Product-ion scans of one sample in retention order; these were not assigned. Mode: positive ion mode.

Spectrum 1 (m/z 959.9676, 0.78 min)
225.064 <13>; 296.155 <14>; 314.949 <15>; 337.110 <15>; 343.938 <17>; 565.993 <14>; 623.332 <14>; 674.994 <12>; 683.436 <23>; 691.966 <11>; 825.986 <19>; 921.986 <19>; 957.997 <18>; 959.980 <100>.

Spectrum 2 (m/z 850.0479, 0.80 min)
275.979 <5>; 319.932 <5>; 356.954 <5>; 411.965 <5>; 451.941 <6>; 503.939 <8>; 544.981 <5>; 635.957 <5>; 675.974 <18>; 693.989 <6>; 807.994 <100>; 809.004 <22>; 810.004 <6>; 850.042 <35>.

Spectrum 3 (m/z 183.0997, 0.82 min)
97.967 <20>; 105.040 <15>; 113.961 <20>; 131.971 <15>; 140.954 <14>; 141.959 <19>; 149.992 <10>; 159.964 <84>; 160.971 <16>; 165.098 <13>; 170.061 <14>; 173.077 <9>; 177.974 <12>; 183.099 <100>.

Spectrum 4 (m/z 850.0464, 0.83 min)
245.933 <8>; 299.928 <8>; 359.941 <5>; 389.991 <5>; 431.956 <5>; 451.972 <5>; 543.969 <6>; 675.974 <19>; 677.982 <5>; 789.978 <5>; 808.000 <100>; 809.000 <35>; 809.985 <7>; 850.039 <61>.

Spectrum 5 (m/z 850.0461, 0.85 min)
228.911 <5>; 243.940 <5>; 318.917 <6>; 319.936 <7>; 411.946 <6>; 461.011 <5>; 523.965 <6>; 543.965 <8>; 563.966 <6>; 583.955 <6>; 675.977 <13>; 808.000 <100>; 809.006 <11>; 850.050 <59>.

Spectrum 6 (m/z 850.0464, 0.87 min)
217.043 <5>; 245.952 <4>; 431.940 <6>; 460.994 <5>; 523.948 <8>; 543.972 <7>; 552.017 <7>; 655.962 <5>; 656.989 <5>; 675.992 <5>; 676.981 <7>; 807.995 <100>; 809.004 <11>; 850.045 <42>.

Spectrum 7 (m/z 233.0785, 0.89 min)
155.072 <13>; 181.044 <12>; 188.060 <12>; 191.039 <10>; 197.048 <10>; 199.094 <12>; 215.199 <5>; 233.075 <100>.

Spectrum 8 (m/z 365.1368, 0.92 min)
177.011 <7>; 205.097 <14>; 211.027 <7>; 232.919 <7>; 233.083 <6>; 267.130 <8>; 299.133 <6>; 305.117 <8>; 307.173 <8>; 319.159 <8>; 337.177 <9>; 342.175 <6>; 345.089 <8>; 365.136 <100>.

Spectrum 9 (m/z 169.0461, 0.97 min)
112.011 <30>; 144.958 <6>; 151.036 <17>; 169.047 <100>.

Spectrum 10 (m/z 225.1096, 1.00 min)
99.919 <4>; 123.123 <19>; 159.970 <11>; 161.105 <18>; 161.131 <12>; 177.976 <13>; 187.022 <17>; 195.102 <16>; 207.076 <21>; 207.132 <19>; 207.178 <14>; 225.107 <100>.

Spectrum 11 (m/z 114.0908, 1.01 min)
113.960 <8>; 114.093 <100>.

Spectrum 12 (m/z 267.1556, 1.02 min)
132.107 <22>; 137.132 <14>; 143.101 <22>; 149.089 <12>; 179.107 <17>; 185.045 <23>; 207.062 <13>; 209.973 <23>; 238.926 <25>; 244.908 <25>; 245.109 <18>; 250.103 <12>; 251.160 <29>; 267.154 <100>.

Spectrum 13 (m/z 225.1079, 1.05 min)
83.087 <21>; 107.083 <13>; 109.102 <10>; 141.956 <31>; 159.977 <18>; 160.029 <10>; 182.985 <9>; 184.103 <18>; 201.970 <13>; 205.934 <12>; 207.061 <24>; 223.094 <20>; 225.105 <100>.

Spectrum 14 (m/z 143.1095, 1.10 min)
84.956 <79>; 125.106 <56>; 126.054 <100>; 131.970 <64>.

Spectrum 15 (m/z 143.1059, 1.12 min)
81.096 <5>; 86.065 <5>; 98.986 <10>; 107.089 <9>; 125.098 <20>; 143.105 <100>.

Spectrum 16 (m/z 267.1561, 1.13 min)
122.103 <13>; 123.079 <23>; 135.165 <5>; 139.106 <24>; 183.096 <18>; 195.204 <14>; 208.097 <9>; 229.923 <10>; 232.081 <14>; 233.144 <9>; 238.182 <14>; 249.117 <17>; 265.219 <9>; 267.156 <100>.

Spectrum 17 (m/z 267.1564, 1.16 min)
179.095 <77>; 209.099 <100>; 218.004 <67>; 221.033 <93>; 227.033 <89>; 231.095 <89>; 244.012 <86>; 251.225 <46>; 265.149 <82>.

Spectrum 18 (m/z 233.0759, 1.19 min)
86.096 <87>; 113.073 <98>; 173.083 <63>; 187.030 <51>; 214.146 <46>; 215.051 <59>; 215.202 <98>; 216.091 <46>; 217.111 <100>; 231.043 <49>.

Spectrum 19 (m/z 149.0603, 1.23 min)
130.012 <16>; 149.063 <100>.

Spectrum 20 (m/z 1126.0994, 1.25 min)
130.055 <7>; 188.069 <69>; 189.069 <9>; 205.097 <100>; 206.093 <12>; 439.069 <5>; 540.510 <6>; 565.946 <7>; 709.103 <5>; 789.986 <8>; 921.894 <6>; 922.014 <24>; 923.005 <9>; 944.002 <6>.

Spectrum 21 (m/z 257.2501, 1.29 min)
95.089 <10>; 97.098 <12>; 167.055 <7>; 177.034 <7>; 177.053 <6>; 199.061 <9>; 220.215 <10>; 229.039 <9>; 230.991 <8>; 231.075 <6>; 238.116 <16>; 239.161 <6>; 241.211 <10>; 257.246 <100>.

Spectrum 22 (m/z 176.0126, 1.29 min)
152.935 <21>; 157.997 <27>; 176.015 <100>.

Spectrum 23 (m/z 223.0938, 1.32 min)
158.969 <23>; 223.095 <100>.

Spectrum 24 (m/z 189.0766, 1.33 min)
92.058 <25>; 118.061 <17>; 142.062 <40>; 144.083 <25>; 146.059 <100>; 165.114 <28>; 165.980 <22>; 173.114 <20>; 189.079 <39>.

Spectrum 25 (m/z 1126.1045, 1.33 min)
141.092 <2>; 144.078 <2>; 161.022 <4>; 181.946 <3>; 188.071 <39>; 189.080 <4>; 205.098 <100>; 206.102 <15>; 414.155 <2>; 789.985 <4>; 859.536 <2>; 922.029 <17>; 923.005 <5>; 944.018 <4>.

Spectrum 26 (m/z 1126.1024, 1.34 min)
159.089 <3>; 188.071 <55>; 189.071 <8>; 190.050 <7>; 201.118 <4>; 205.097 <100>; 206.098 <9>; 208.105 <7>; 279.125 <3>; 624.651 <4>; 678.999 <5>; 790.002 <6>; 922.017 <26>; 923.003 <9>.

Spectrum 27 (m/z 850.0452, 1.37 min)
154.997 <5>; 182.969 <5>; 245.937 <10>; 257.937 <5>; 411.940 <6>; 461.981 <5>; 543.963 <5>; 563.951 <6>; 591.990 <6>; 635.997 <5>; 675.983 <19>; 808.002 <100>; 808.995 <17>; 850.044 <42>.

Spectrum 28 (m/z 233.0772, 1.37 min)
83.047 <8>; 185.047 <11>; 209.012 <16>; 233.076 <100>.

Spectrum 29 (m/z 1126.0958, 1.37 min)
188.068 <52>; 189.073 <6>; 190.071 <3>; 205.097 <100>; 206.098 <13>; 207.057 <5>; 209.057 <4>; 227.070 <5>; 543.490 <4>; 753.656 <3>; 790.012 <7>; 886.912 <3>; 922.010 <29>; 922.987 <3>.

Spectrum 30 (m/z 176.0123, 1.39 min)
119.093 <17>; 158.117 <17>; 176.014 <100>.

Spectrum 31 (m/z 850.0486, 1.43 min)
215.960 <5>; 245.933 <7>; 256.965 <5>; 319.927 <6>; 370.981 <5>; 432.954 <5>; 563.957 <6>; 655.974 <6>; 675.979 <12>; 789.992 <6>; 808.002 <100>; 809.011 <22>; 810.003 <7>; 850.043 <23>.

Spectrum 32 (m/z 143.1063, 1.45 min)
85.060 <18>; 107.086 <21>; 114.953 <5>; 125.096 <21>; 143.108 <100>.

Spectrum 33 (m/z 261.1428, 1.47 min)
97.067 <86>; 126.984 <76>; 165.128 <100>; 183.098 <92>; 211.130 <77>; 243.050 <48>; 243.240 <51>; 244.122 <83>; 244.241 <78>.

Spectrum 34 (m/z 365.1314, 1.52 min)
114.090 <19>; 167.075 <16>; 207.062 <15>; 210.067 <18>; 211.202 <14>; 257.995 <14>; 263.191 <17>; 277.158 <20>; 305.245 <14>; 307.186 <15>; 319.155 <26>; 321.138 <15>; 337.164 <20>; 365.133 <100>.

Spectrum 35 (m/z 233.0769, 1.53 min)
90.945 <17>; 175.094 <17>; 181.033 <16>; 190.122 <10>; 211.105 <19>; 212.954 <7>; 215.188 <13>; 217.069 <17>; 217.105 <13>; 217.135 <8>; 220.876 <4>; 233.074 <100>.

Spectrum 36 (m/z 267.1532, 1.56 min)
105.033 <48>; 150.102 <26>; 151.043 <75>; 158.068 <100>; 201.823 <70>; 207.210 <37>; 208.141 <31>; 227.206 <25>; 247.087 <23>; 249.151 <69>; 250.156 <50>; 262.911 <52>; 263.075 <82>; 265.141 <95>.

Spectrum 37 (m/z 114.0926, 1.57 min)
97.005 <7>; 114.090 <100>.

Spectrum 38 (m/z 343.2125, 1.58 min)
105.032 <32>; 157.084 <14>; 163.074 <33>; 181.049 <16>; 181.084 <15>; 183.100 <100>; 229.080 <11>; 257.072 <15>; 265.137 <20>; 288.154 <10>; 297.130 <14>; 303.077 <15>; 315.209 <17>; 326.197 <19>.

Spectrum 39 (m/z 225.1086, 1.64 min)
86.104 <5>; 109.067 <6>; 141.955 <7>; 143.109 <10>; 159.963 <7>; 183.097 <11>; 183.923 <5>; 184.990 <6>; 185.038 <6>; 189.124 <6>; 200.975 <5>; 207.138 <6>; 209.088 <5>; 225.105 <100>.

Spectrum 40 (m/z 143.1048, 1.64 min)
85.059 <80>; 102.973 <78>; 107.084 <65>; 113.968 <49>; 125.081 <98>; 125.105 <100>; 126.108 <33>.

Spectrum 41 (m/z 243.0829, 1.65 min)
97.060 <9>; 123.077 <11>; 127.111 <8>; 136.120 <10>; 173.156 <11>; 183.101 <11>; 223.206 <11>; 225.124 <8>; 238.754 <4>; 243.083 <100>.

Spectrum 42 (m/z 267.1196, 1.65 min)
107.020 <97>; 109.102 <63>; 163.152 <66>; 189.144 <58>; 216.985 <81>; 217.163 <72>; 227.007 <54>; 233.091 <48>; 249.154 <69>; 251.239 <60>; 264.846 <23>; 265.126 <100>; 265.280 <38>.

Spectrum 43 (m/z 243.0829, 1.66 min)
109.100 <9>; 123.038 <7>; 143.100 <8>; 159.008 <9>; 165.055 <6>; 169.015 <6>; 181.076 <11>; 189.094 <8>; 191.121 <9>; 207.131 <10>; 208.142 <12>; 225.074 <13>; 230.069 <7>; 243.084 <100>.

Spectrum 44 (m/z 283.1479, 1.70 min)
137.134 <16>; 139.145 <12>; 225.105 <11>; 225.179 <14>; 225.221 <15>; 230.028 <12>; 243.216 <12>; 251.214 <11>; 255.096 <12>; 257.248 <12>; 265.247 <18>; 281.141 <17>; 281.247 <14>; 283.145 <100>.

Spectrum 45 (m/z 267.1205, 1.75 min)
97.099 <47>; 165.163 <89>; 183.096 <43>; 190.127 <57>; 217.194 <31>; 217.891 <56>; 221.082 <64>; 227.209 <61>; 229.087 <80>; 231.056 <59>; 243.994 <100>; 249.188 <73>; 252.189 <65>; 261.037 <39>.

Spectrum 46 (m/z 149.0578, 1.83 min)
88.012 <16>; 149.059 <100>.

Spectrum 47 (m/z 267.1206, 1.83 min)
127.070 <11>; 157.124 <11>; 181.121 <9>; 185.117 <8>; 207.106 <9>; 209.096 <16>; 243.069 <10>; 249.147 <20>; 250.101 <9>; 250.144 <12>; 251.122 <12>; 251.198 <10>; 265.148 <18>; 267.121 <100>.

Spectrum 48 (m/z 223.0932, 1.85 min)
127.083 <100>; 159.117 <100>; 159.948 <51>; 167.108 <60>; 177.981 <38>; 181.942 <40>; 183.100 <55>; 201.042 <53>; 205.107 <67>; 205.196 <92>; 217.074 <49>.

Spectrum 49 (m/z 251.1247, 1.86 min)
152.121 <100>; 167.978 <73>; 209.073 <87>; 211.041 <54>.

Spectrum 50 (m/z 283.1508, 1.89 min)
110.074 <16>; 139.035 <9>; 139.116 <9>; 163.145 <15>; 177.113 <12>; 180.096 <10>; 197.024 <9>; 223.102 <19>; 241.112 <12>; 243.236 <17>; 261.238 <11>; 278.119 <9>; 281.135 <9>; 283.150 <100>.

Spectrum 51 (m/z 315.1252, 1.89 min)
149.060 <100>; 181.047 <16>; 197.089 <22>; 203.176 <18>; 207.172 <10>; 211.123 <13>; 226.031 <19>; 228.107 <15>; 237.162 <11>; 268.244 <15>; 281.101 <11>; 282.276 <16>; 291.292 <17>; 313.239 <16>.

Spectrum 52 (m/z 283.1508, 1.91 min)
95.052 <11>; 111.081 <20>; 139.036 <10>; 155.069 <11>; 159.115 <21>; 191.109 <14>; 211.093 <14>; 225.099 <11>; 225.114 <12>; 229.214 <17>; 236.130 <11>; 243.228 <27>; 265.143 <10>; 283.154 <100>.

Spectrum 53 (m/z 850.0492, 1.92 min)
175.994 <7>; 237.943 <6>; 245.950 <6>; 319.936 <7>; 337.950 <5>; 359.959 <8>; 523.960 <7>; 563.986 <6>; 655.986 <6>; 675.990 <12>; 677.023 <5>; 807.998 <100>; 809.001 <19>; 850.058 <49>.

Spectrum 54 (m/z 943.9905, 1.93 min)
248.913 <13>; 331.156 <10>; 344.107 <9>; 372.105 <8>; 380.223 <10>; 397.145 <10>; 408.113 <10>; 424.934 <15>; 487.037 <11>; 501.153 <8>; 545.960 <10>; 650.177 <9>; 737.097 <16>; 943.990 <100>.

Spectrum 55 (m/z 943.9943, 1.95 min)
169.078 <10>; 300.146 <12>; 319.053 <11>; 430.973 <8>; 432.954 <11>; 437.034 <12>; 464.057 <11>; 501.180 <12>; 502.161 <8>; 580.930 <11>; 781.948 <8>; 789.962 <8>; 867.172 <9>; 944.002 <100>.

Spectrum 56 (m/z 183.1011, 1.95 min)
85.069 <26>; 97.068 <17>; 105.069 <22>; 113.963 <26>; 124.052 <26>; 125.057 <6>; 137.097 <24>; 141.956 <52>; 149.129 <12>; 159.972 <32>; 161.054 <6>; 165.087 <23>; 170.062 <36>; 183.098 <100>.

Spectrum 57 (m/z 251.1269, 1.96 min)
128.065 <48>; 151.149 <100>; 163.108 <52>; 168.068 <71>; 190.118 <67>; 193.004 <75>; 197.131 <53>; 235.114 <64>; 245.971 <35>.

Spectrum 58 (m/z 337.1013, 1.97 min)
123.065 <5>; 125.133 <6>; 189.120 <3>; 199.091 <4>; 201.106 <3>; 223.170 <4>; 247.100 <4>; 311.181 <4>; 313.145 <4>; 318.148 <3>; 319.152 <4>; 335.124 <3>; 335.190 <6>; 337.100 <100>.

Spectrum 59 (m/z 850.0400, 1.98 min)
166.027 <5>; 225.922 <9>; 234.964 <8>; 236.956 <6>; 254.982 <5>; 262.968 <5>; 557.116 <6>; 675.971 <10>; 696.026 <6>; 807.921 <7>; 807.994 <100>; 809.002 <12>; 809.982 <6>; 850.042 <40>.

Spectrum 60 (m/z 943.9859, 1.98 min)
167.075 <74>; 259.083 <44>; 273.078 <23>; 293.122 <64>; 321.257 <54>; 334.049 <50>; 358.145 <57>; 400.990 <100>; 489.125 <50>; 523.277 <43>; 581.111 <81>; 585.131 <48>; 737.068 <46>.

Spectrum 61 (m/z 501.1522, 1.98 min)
156.059 <88>; 159.122 <73>; 222.117 <100>; 223.097 <58>; 231.067 <69>; 235.134 <64>; 265.143 <58>; 272.109 <79>; 281.023 <58>; 289.143 <61>; 298.179 <89>; 313.064 <75>; 317.109 <69>; 324.089 <65>.

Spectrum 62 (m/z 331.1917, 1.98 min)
116.074 <26>; 149.056 <100>; 151.042 <38>; 167.071 <42>; 171.082 <32>; 177.059 <47>; 179.038 <32>; 183.100 <28>; 307.176 <18>; 311.180 <28>; 313.056 <23>; 314.197 <21>; 329.187 <21>.

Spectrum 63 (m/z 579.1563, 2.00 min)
127.037 <59>; 236.995 <42>; 248.064 <46>; 257.042 <68>; 259.058 <49>; 271.062 <100>; 275.054 <83>; 287.060 <55>; 289.061 <97>; 291.085 <68>; 292.095 <54>; 409.087 <48>; 427.106 <80>; 435.122 <42>.

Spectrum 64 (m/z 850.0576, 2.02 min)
245.938 <9>; 271.937 <10>; 299.933 <7>; 325.153 <6>; 347.189 <5>; 348.963 <6>; 373.180 <5>; 441.018 <8>; 486.988 <5>; 515.088 <6>; 543.959 <7>; 675.997 <15>; 808.000 <100>; 809.003 <30>.

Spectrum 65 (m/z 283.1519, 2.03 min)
95.079 <8>; 187.001 <8>; 201.129 <9>; 219.214 <7>; 223.110 <9>; 223.127 <7>; 225.115 <9>; 227.199 <8>; 239.037 <8>; 243.220 <8>; 261.243 <8>; 265.144 <11>; 266.107 <8>; 283.150 <100>.

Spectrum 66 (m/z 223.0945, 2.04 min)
111.969 <7>; 113.956 <4>; 125.099 <7>; 139.114 <7>; 160.916 <6>; 187.073 <5>; 207.128 <2>; 223.093 <100>.

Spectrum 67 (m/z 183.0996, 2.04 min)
95.035 <11>; 100.046 <12>; 121.063 <14>; 125.009 <11>; 125.060 <23>; 131.972 <20>; 137.101 <26>; 141.956 <13>; 149.978 <10>; 151.042 <13>; 159.968 <51>; 165.085 <35>; 177.984 <19>; 183.097 <100>.

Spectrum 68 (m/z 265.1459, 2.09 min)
111.048 <14>; 123.075 <13>; 135.096 <14>; 159.128 <21>; 175.074 <20>; 178.099 <14>; 187.096 <13>; 188.117 <14>; 201.115 <18>; 204.113 <16>; 219.138 <13>; 247.141 <14>; 263.142 <18>; 265.147 <100>.

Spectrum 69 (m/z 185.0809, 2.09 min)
112.956 <5>; 125.071 <13>; 140.986 <11>; 142.099 <19>; 149.118 <16>; 153.059 <26>; 154.060 <15>; 156.057 <14>; 161.974 <8>; 167.121 <19>; 169.084 <13>; 181.111 <13>; 185.079 <100>.

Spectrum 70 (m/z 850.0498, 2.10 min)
245.932 <5>; 317.939 <6>; 451.945 <11>; 460.983 <7>; 469.956 <7>; 501.154 <10>; 655.983 <5>; 675.987 <9>; 695.988 <7>; 807.917 <7>; 807.992 <100>; 809.002 <17>; 810.004 <7>; 850.046 <47>.

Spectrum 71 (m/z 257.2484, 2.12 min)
95.048 <16>; 111.080 <20>; 123.083 <16>; 140.061 <12>; 164.158 <15>; 171.137 <18>; 177.965 <18>; 183.101 <13>; 193.197 <12>; 198.150 <17>; 233.029 <8>; 251.030 <23>; 252.949 <12>; 257.251 <100>.

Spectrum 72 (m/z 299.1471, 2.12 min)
115.040 <18>; 170.066 <17>; 173.055 <15>; 192.081 <12>; 209.086 <12>; 219.061 <17>; 232.175 <16>; 235.047 <14>; 239.237 <12>; 257.274 <17>; 275.268 <15>; 280.237 <14>; 283.176 <100>; 297.127 <20>.

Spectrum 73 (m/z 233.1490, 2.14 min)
98.023 <21>; 170.060 <10>; 182.036 <15>; 187.034 <18>; 187.158 <25>; 188.069 <13>; 189.009 <9>; 233.146 <100>.

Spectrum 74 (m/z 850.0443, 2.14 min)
241.946 <5>; 319.937 <6>; 325.103 <6>; 339.941 <7>; 411.947 <9>; 452.941 <6>; 501.164 <14>; 531.192 <5>; 543.963 <7>; 656.013 <5>; 675.999 <13>; 808.000 <100>; 809.000 <7>; 850.049 <37>.

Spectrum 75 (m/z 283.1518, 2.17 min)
101.059 <6>; 139.118 <6>; 167.139 <6>; 181.049 <8>; 183.113 <7>; 187.971 <6>; 193.160 <6>; 241.101 <6>; 243.232 <7>; 247.233 <7>; 249.150 <7>; 265.141 <7>; 267.179 <9>; 283.151 <100>.

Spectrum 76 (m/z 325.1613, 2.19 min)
159.077 <15>; 165.068 <15>; 184.964 <14>; 191.187 <14>; 195.099 <13>; 217.077 <12>; 232.067 <11>; 239.147 <14>; 263.146 <15>; 265.142 <12>; 267.271 <26>; 285.280 <23>; 323.147 <54>; 325.161 <100>.

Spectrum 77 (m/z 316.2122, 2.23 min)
149.059 <52>; 167.074 <23>; 178.060 <21>; 179.035 <31>; 194.053 <86>; 195.060 <20>; 197.079 <67>; 209.078 <100>; 227.091 <43>; 251.092 <49>; 263.091 <21>; 281.105 <74>; 299.111 <33>; 316.213 <62>.

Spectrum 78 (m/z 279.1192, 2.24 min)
143.066 <13>; 165.091 <23>; 167.069 <13>; 170.056 <15>; 199.136 <16>; 202.056 <16>; 207.048 <36>; 243.118 <13>; 263.091 <20>; 268.056 <17>; 271.022 <18>; 277.079 <15>; 277.114 <16>; 279.118 <100>.

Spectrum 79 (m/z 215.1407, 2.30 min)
97.066 <100>; 107.084 <80>; 137.092 <68>; 151.072 <30>; 155.075 <86>; 155.105 <74>; 155.143 <88>; 160.986 <70>; 169.025 <68>; 181.091 <61>; 196.103 <66>.

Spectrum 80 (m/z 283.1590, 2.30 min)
157.099 <46>; 167.104 <48>; 192.121 <55>; 195.103 <46>; 199.145 <50>; 205.196 <76>; 237.219 <100>; 243.229 <86>; 259.026 <45>; 265.101 <45>; 265.141 <84>; 267.137 <48>; 281.091 <47>; 281.135 <69>.

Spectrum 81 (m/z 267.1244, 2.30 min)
139.052 <57>; 147.086 <65>; 155.103 <38>; 160.056 <49>; 191.122 <38>; 203.058 <38>; 209.073 <43>; 227.008 <45>; 230.942 <39>; 233.150 <45>; 249.111 <42>; 249.151 <100>; 250.133 <71>; 265.184 <37>.

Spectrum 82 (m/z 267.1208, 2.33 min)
115.067 <20>; 159.080 <23>; 160.095 <25>; 164.115 <17>; 165.129 <22>; 187.076 <25>; 210.081 <30>; 210.203 <26>; 217.147 <26>; 219.096 <16>; 234.101 <24>; 249.114 <86>; 251.076 <19>; 267.119 <100>.

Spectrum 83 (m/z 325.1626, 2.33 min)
116.068 <22>; 129.049 <16>; 135.042 <16>; 211.064 <27>; 239.045 <13>; 247.228 <16>; 261.119 <26>; 265.103 <26>; 291.175 <14>; 307.145 <17>; 307.164 <22>; 323.150 <37>; 323.224 <18>; 325.161 <100>.

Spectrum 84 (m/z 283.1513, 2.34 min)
105.030 <3>; 119.046 <4>; 165.088 <4>; 167.070 <5>; 196.075 <4>; 225.103 <4>; 243.227 <6>; 247.123 <4>; 249.154 <8>; 265.150 <8>; 265.259 <4>; 267.158 <6>; 281.141 <9>; 283.150 <100>.

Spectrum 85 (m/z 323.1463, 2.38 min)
83.020 <14>; 149.060 <10>; 156.073 <12>; 203.140 <10>; 227.075 <11>; 235.093 <10>; 240.168 <11>; 278.155 <11>; 279.021 <13>; 279.167 <10>; 305.135 <16>; 307.168 <20>; 307.198 <10>; 323.145 <100>.

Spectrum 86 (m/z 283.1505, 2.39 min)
111.119 <3>; 163.152 <5>; 167.112 <3>; 173.121 <3>; 220.988 <3>; 225.109 <4>; 243.232 <3>; 244.249 <3>; 261.020 <5>; 261.250 <3>; 265.143 <7>; 268.156 <3>; 281.137 <13>; 283.151 <100>.

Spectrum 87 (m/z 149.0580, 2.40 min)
122.019 <18>; 132.013 <8>; 145.989 <6>; 149.060 <100>.

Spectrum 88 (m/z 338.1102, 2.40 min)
127.080 <21>; 139.060 <18>; 139.109 <20>; 145.081 <13>; 167.066 <23>; 192.058 <15>; 273.110 <13>; 279.115 <33>; 292.145 <11>; 314.141 <13>; 317.203 <15>; 318.129 <17>; 336.176 <11>; 338.107 <100>.

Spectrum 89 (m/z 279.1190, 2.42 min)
93.074 <6>; 131.085 <11>; 176.972 <6>; 177.085 <6>; 178.072 <7>; 189.120 <7>; 194.990 <5>; 203.067 <7>; 216.970 <8>; 221.104 <5>; 234.985 <8>; 243.115 <8>; 277.203 <10>; 279.119 <100>.

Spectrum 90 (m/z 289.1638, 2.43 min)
97.034 <28>; 121.014 <24>; 167.074 <70>; 172.056 <22>; 174.064 <18>; 188.093 <27>; 195.030 <23>; 213.118 <18>; 223.110 <18>; 230.038 <26>; 239.134 <20>; 247.066 <23>; 271.071 <18>; 289.160 <100>.

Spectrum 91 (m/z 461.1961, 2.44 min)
107.050 <59>; 115.036 <27>; 133.048 <100>; 149.060 <79>; 173.096 <64>; 191.103 <53>; 203.066 <28>; 209.116 <26>; 233.114 <56>; 241.066 <25>; 245.112 <62>; 263.127 <35>; 281.139 <34>; 295.101 <27>.

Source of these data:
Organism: Homo sapiens
Mass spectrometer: maXis
Preparation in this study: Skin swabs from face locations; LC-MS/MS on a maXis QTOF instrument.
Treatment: no cleanser (washout, water only)
Time: end of washout, week 4
Material: facial skin swab
Dataset: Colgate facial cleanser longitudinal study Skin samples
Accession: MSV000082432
